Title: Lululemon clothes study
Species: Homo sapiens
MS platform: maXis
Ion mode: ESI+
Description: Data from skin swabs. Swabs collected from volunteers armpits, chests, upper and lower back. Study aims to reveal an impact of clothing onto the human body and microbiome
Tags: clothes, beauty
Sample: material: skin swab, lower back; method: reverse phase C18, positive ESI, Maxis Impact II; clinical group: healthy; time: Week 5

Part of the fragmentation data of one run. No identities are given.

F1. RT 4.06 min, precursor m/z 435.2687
mz;RelativeIntensity
124.0370;102
195.0287;105
235.1286;133
245.1467;176
335.1795;165
373.1436;114
377.2286;167
401.2073;116
433.2514;244
435.2693;999

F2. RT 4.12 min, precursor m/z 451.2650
mz;RelativeIntensity
123.0432;235
203.0923;229
227.0849;274
289.1017;255
291.8665;248
332.1836;280
335.1775;255
431.2241;293
449.2463;706
451.2648;999

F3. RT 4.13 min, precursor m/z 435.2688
mz;RelativeIntensity
157.0813;232
175.1151;213
202.0690;206
209.0757;219
307.1504;251
319.1642;284
388.1560;245
433.1855;251
433.2521;303
435.2689;999

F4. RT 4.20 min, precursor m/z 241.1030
mz;RelativeIntensity
99.0459;218
105.0687;193
154.9946;260
164.0741;277
169.1119;210
185.0914;252
205.1148;193
221.1024;243
224.0526;243
241.1027;999

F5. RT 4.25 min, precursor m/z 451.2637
mz;RelativeIntensity
109.0682;222
207.0910;181
309.1658;298
333.1653;245
334.1856;187
391.1837;193
391.2100;175
393.2661;175
449.2505;783
451.2698;999

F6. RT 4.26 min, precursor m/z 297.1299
mz;RelativeIntensity
149.0987;120
227.1152;308
230.1263;134
238.1125;143
238.2201;134
250.1567;138
251.1373;170
253.0407;129
273.1417;170
297.1298;999

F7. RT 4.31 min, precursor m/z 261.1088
mz;RelativeIntensity
99.0816;128
147.0414;139
170.0636;171
215.0589;155
220.0700;134
223.1145;166
233.0997;123
241.1060;150
250.1601;139
261.1107;999

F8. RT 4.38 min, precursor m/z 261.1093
mz;RelativeIntensity
115.0333;186
133.0997;147
138.9477;232
166.1696;209
221.0635;147
244.1270;178
249.0743;217
261.1125;999

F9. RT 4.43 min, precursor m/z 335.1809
mz;RelativeIntensity
123.0808;256
190.1208;256
194.0789;324
227.0760;273
231.0515;299
244.1269;265
277.1816;239
317.1888;282
325.1653;333
335.1846;999

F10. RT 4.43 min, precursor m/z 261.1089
mz;RelativeIntensity
171.0908;127
182.0234;138
202.1144;158
244.1394;117
247.0230;76
253.1103;168
257.0606;122
261.1103;999

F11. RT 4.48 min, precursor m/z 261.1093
mz;RelativeIntensity
105.0706;153
215.0616;121
221.0547;146
227.0341;172
227.1782;146
236.9064;121
244.1239;191
251.0931;223
252.9710;210
261.1093;999

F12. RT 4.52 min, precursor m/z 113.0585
mz;RelativeIntensity
84.0800;90
101.5283;121
113.0594;999

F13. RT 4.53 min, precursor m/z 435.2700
mz;RelativeIntensity
125.0947;95
209.1962;90
273.1078;160
297.1803;115
298.0839;87
385.9690;104
401.2666;92
416.3006;98
433.2573;249
435.2680;999

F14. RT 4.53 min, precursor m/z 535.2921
mz;RelativeIntensity
167.0328;219
247.1350;219
265.1024;999
309.1622;225
448.1249;242
477.2850;236
490.3381;230
533.2775;301
533.3071;396
535.2865;426

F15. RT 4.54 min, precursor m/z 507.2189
mz;RelativeIntensity
227.1315;146
265.1042;999
267.1026;183
277.1316;154
296.0970;166
298.1051;154
321.0341;146
449.3027;154
505.2753;231
505.3223;199

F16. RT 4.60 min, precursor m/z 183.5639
mz;RelativeIntensity
124.9880;285
137.1320;224
145.0173;367
161.0116;741
165.0855;421
172.0576;462
173.0500;299
173.0683;272
179.0210;469
181.0612;999

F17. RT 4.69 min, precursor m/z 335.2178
mz;RelativeIntensity
135.0804;219
165.1263;183
167.0704;195
263.0724;225
289.1003;201
293.0107;183
297.2393;183
317.9338;207
318.1682;195
335.2175;999

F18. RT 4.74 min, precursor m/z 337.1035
mz;RelativeIntensity
101.0617;307
113.0937;263
176.1050;272
202.1118;298
273.1549;280
278.9751;430
283.1517;263
316.6856;272
335.2157;359
337.1050;999

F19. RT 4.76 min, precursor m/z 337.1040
mz;RelativeIntensity
113.0598;187
175.0942;194
178.0926;187
187.1805;187
189.0871;284
285.1154;187
309.1538;257
335.1377;194
335.2060;187
337.1057;999

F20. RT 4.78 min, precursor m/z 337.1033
mz;RelativeIntensity
197.0981;176
223.0965;157
263.0792;163
265.1440;163
283.0713;157
309.1749;163
317.2883;176
319.2864;220
335.2133;195
337.1068;999

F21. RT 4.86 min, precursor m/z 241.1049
mz;RelativeIntensity
113.0596;188
141.1226;222
164.0735;171
165.0622;188
202.0830;196
207.1507;196
223.1675;179
225.1891;162
241.1039;999

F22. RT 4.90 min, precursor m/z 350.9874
mz;RelativeIntensity
90.9764;256
175.1103;292
291.2076;292
295.1528;327
321.0600;283
329.1606;283
333.2197;310
334.2093;336
348.9931;433
350.9906;999

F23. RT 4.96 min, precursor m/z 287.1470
mz;RelativeIntensity
113.0334;264
113.0606;999
156.0621;322
172.0767;256
204.1038;248
218.1035;248
223.0248;248
266.1368;289
267.1287;272
276.8963;264

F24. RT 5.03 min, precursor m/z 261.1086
mz;RelativeIntensity
113.0598;164
192.0701;164
207.1770;155
241.0781;198
242.1026;207
244.1770;164
245.0647;258
261.1082;999

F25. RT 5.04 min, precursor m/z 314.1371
mz;RelativeIntensity
125.0961;999
150.0670;682
158.0891;571
175.0971;555
185.0480;555
195.0366;919
227.0535;919
249.0611;602
263.0811;745
267.7904;555

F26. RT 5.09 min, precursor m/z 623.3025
mz;RelativeIntensity
151.0799;156
169.0808;143
217.0435;156
247.9350;190
463.2733;164
486.7660;164
516.9930;186
621.2824;432
621.3961;177
623.3038;999

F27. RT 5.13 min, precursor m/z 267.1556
mz;RelativeIntensity
123.0831;259
132.0473;232
148.0356;232
162.9942;259
223.1323;214
226.1829;223
249.1374;214
256.1390;303
259.0924;205
267.1543;999

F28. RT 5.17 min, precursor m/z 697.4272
mz;RelativeIntensity
171.1328;271
184.0957;287
268.2644;387
283.1588;325
351.1736;318
437.1939;434
524.1815;318
557.2413;294
643.0456;302
697.4274;999

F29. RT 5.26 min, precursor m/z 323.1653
mz;RelativeIntensity
91.0542;322
106.0713;274
115.1210;210
135.0853;330
157.0865;266
161.0726;306
177.0842;234
266.9729;242
321.1352;234
323.1638;999

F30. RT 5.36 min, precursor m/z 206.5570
mz;RelativeIntensity
105.0324;999
107.0416;155
126.0235;128
140.0840;223
160.9925;283
179.0088;364
189.0051;196
196.9513;263
197.0104;338
204.0502;175

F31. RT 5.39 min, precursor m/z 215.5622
mz;RelativeIntensity
90.9421;178
105.0322;999
160.9830;250
160.9980;293
174.9704;178
178.9994;93
195.0497;271
197.0117;564
207.0594;178

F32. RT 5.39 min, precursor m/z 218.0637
mz;RelativeIntensity
105.0330;999
106.0312;214
133.0423;141
160.9899;205
179.0022;267
195.0489;146
196.0482;108
197.0126;440
204.0617;111
215.0223;574

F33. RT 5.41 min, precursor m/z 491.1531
mz;RelativeIntensity
105.0333;161
149.0608;242
160.9905;52
179.0010;55
334.0986;999
335.1015;169
371.0810;57
389.0934;78
475.1071;119
476.1133;82

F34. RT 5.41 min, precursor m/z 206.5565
mz;RelativeIntensity
105.0329;999
106.0364;175
160.9888;285
164.9886;86
179.0044;181
195.0042;86
195.0496;146
197.0119;232
197.0424;107
204.0617;95

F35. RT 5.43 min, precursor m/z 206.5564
mz;RelativeIntensity
95.0460;108
97.9904;116
105.0347;999
123.0832;134
160.9864;116
186.1659;125
195.0125;129
195.0543;116
197.0098;439
204.0547;129

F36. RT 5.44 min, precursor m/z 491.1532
mz;RelativeIntensity
105.0316;292
149.0621;159
327.0611;97
334.0965;999
335.0982;141
336.1087;110
345.0597;120
371.0864;99
475.1051;146
483.7611;94

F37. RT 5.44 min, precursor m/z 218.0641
mz;RelativeIntensity
105.0333;999
160.9937;94
164.9886;97
179.0021;161
184.0336;73
195.0526;222
196.9669;104
197.0105;350
204.0617;73
215.0249;369

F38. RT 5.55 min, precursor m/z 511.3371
mz;RelativeIntensity
83.0463;276
179.1147;310
269.1444;284
302.2079;319
365.1970;301
435.2712;344
451.5097;362
509.3038;276
509.3301;551
511.3441;999

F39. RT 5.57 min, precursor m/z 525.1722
mz;RelativeIntensity
95.0826;157
111.0821;152
209.0411;147
227.0848;147
227.1868;152
249.1840;166
311.2227;162
370.6893;147
522.7674;162
525.1711;999

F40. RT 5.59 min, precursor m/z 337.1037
mz;RelativeIntensity
107.0886;135
119.0771;135
153.0489;63
215.1662;97
264.0775;80
291.0942;152
303.2256;97
335.1551;76
335.2227;93
337.1070;999

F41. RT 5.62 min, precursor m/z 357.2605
mz;RelativeIntensity
190.9559;201
217.0455;215
224.8989;181
269.1499;208
293.2563;208
300.1607;201
322.3133;215
341.1259;396
355.1998;194
357.2589;999

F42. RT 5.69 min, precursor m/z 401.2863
mz;RelativeIntensity
171.1275;158
229.9513;119
232.9750;128
253.0726;128
293.2056;114
294.9029;128
331.2049;114
332.2495;128
389.8221;119
401.2878;999

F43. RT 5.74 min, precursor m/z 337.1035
mz;RelativeIntensity
93.0296;207
112.0371;207
205.9259;207
229.2176;248
305.0738;207
324.0958;227
329.1598;200
335.2264;214
335.2867;200
337.1054;999

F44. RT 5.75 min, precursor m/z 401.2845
mz;RelativeIntensity
90.0516;172
115.0845;159
121.1003;197
261.0510;172
261.1476;204
311.2334;172
319.0356;159
327.2296;191
364.1278;235
401.2878;999

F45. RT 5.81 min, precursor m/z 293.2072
mz;RelativeIntensity
83.0841;204
99.0415;218
99.0772;141
155.1055;211
175.1491;176
228.0549;204
247.0850;162
274.2083;176
277.1610;176
293.2074;999

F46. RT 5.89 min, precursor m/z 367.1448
mz;RelativeIntensity
181.1244;120
246.1255;134
269.1784;164
270.1481;127
272.1451;130
287.1917;154
305.1967;170
365.1392;999
365.2352;167
367.1454;257

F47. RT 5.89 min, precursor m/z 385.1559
mz;RelativeIntensity
135.1175;227
163.0753;257
281.1778;272
287.1879;999
288.1902;356
303.2054;280
305.2065;257
359.2083;250
367.1500;272
385.1599;636

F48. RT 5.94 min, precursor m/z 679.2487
mz;RelativeIntensity
91.0541;219
218.1359;214
263.1241;202
289.1870;208
337.1057;941
338.1065;231
339.1084;271
365.1350;999
366.1443;294
381.2076;219

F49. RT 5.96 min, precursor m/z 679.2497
mz;RelativeIntensity
211.0968;235
220.1440;235
231.1368;280
335.1237;250
337.1041;908
338.1177;340
365.1370;999
423.7018;288
424.1570;303
677.4031;288

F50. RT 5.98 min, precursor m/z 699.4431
mz;RelativeIntensity
108.0163;97
214.1310;138
289.1447;116
289.2056;101
337.0948;107
401.2422;201
460.8971;129
481.2147;101
682.4615;110
699.4412;999

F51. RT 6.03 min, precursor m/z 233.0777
mz;RelativeIntensity
105.0335;999
180.0059;217
188.0015;168
197.0126;433
200.0643;307
209.0615;300
215.0220;482
215.8888;245
218.0331;217
230.0356;189

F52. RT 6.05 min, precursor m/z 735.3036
mz;RelativeIntensity
230.0629;312
269.1793;475
313.1993;404
314.2075;319
331.2152;383
365.1363;531
393.1684;298
394.1505;269
411.1733;999
735.3029;779

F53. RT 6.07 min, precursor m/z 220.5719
mz;RelativeIntensity
90.9706;297
105.0343;999
153.9697;225
160.9905;351
163.0768;558
197.0111;702
200.0662;288
209.0521;288
215.0235;783
218.0676;297

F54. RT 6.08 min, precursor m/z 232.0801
mz;RelativeIntensity
105.0333;999
112.9878;221
163.0754;237
197.0127;268
198.0190;211
209.0633;293
213.1007;190
215.0229;891
218.0746;221
230.0841;211

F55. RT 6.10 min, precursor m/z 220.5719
mz;RelativeIntensity
100.0851;218
105.0341;999
112.9857;218
163.0780;232
168.9719;212
197.0087;218
208.1240;212
209.0760;278
215.0233;648
218.0701;245

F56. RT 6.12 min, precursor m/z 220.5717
mz;RelativeIntensity
105.0319;925
106.0241;169
163.0815;310
179.0005;189
197.0111;520
197.1484;196
209.0603;236
215.0216;999
217.0257;203
218.0714;182

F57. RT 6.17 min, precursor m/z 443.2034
mz;RelativeIntensity
142.9365;120
175.1018;100
195.1176;91
293.1830;80
299.2682;80
362.7038;105
363.2426;83
419.1747;151
439.6711;100
443.2037;999

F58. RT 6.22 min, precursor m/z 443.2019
mz;RelativeIntensity
121.1028;143
133.0907;148
161.1309;163
195.1223;196
292.0237;153
293.1546;167
363.3126;999
420.2041;148
441.1937;148
443.2046;899

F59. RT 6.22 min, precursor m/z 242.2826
mz;RelativeIntensity
226.1800;226
242.2834;999

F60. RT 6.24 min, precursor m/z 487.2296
mz;RelativeIntensity
113.1339;69
177.1133;77
183.1079;82
283.1651;71
283.2791;75
301.2289;71
328.1637;89
387.2429;71
407.3380;86
487.2289;999
